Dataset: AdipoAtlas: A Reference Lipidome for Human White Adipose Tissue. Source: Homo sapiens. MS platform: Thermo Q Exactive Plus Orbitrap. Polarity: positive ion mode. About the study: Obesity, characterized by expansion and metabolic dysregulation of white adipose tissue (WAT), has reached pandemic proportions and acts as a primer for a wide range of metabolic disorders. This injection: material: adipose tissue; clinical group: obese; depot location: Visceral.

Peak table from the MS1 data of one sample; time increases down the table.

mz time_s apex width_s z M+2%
102.092 1851 1.6e6 5 - -
121.966 1851 1.1e6 7 - -
118.066 1851 2.1e6 4 - -
105.954 1852 8.5e5 6 - -
214.084 1854 6.6e5 8 - -
105.954 1855 8.2e5 3 - -
102.092 1856 1.5e6 2 - -
114.092 1856 8.6e5 7 - -
100.076 1856 5.5e6 4 1 1
102.092 1857 1.9e6 7 - -
103.956 1858 1.9e6 9 - -
105.954 1859 9.1e5 18 - -
228.069 1861 7.1e5 175 - -
121.966 1863 1.2e6 10 - -
102.092 1863 1.7e6 3 - -
141.000 1865 2.3e6 2 - -
100.076 1866 5.1e6 2 - -
114.092 1867 8.6e5 6 - -
100.076 1867 5.7e6 5 - -
102.092 1868 1.8e6 4 - -
141.000 1869 2.8e6 5 - -
215.089 1869 8.0e5 48 1 64
167.013 1871 1.2e6 10 - -
114.092 1871 8.7e5 2 - -
102.092 1872 1.9e6 8 - -
167.013 1873 9.9e5 2 - -
141.000 1874 2.6e6 7 - -
103.956 1874 1.9e6 6 - -
214.085 1874 7.5e5 17 - -
167.013 1875 1.3e6 4 - -
114.092 1875 9.4e5 8 - -
145.986 1875 6.9e5 7 - -
167.013 1877 8.6e5 2 - -
146.980 1878 6.4e6 2 - -
105.954 1878 7.6e5 3 - -
103.956 1879 1.8e6 3 - -
100.076 1880 5.6e6 5 - -
121.966 1880 7.9e5 3 - -
100.076 1881 5.2e6 2 - -
167.013 1881 9.6e5 9 - -
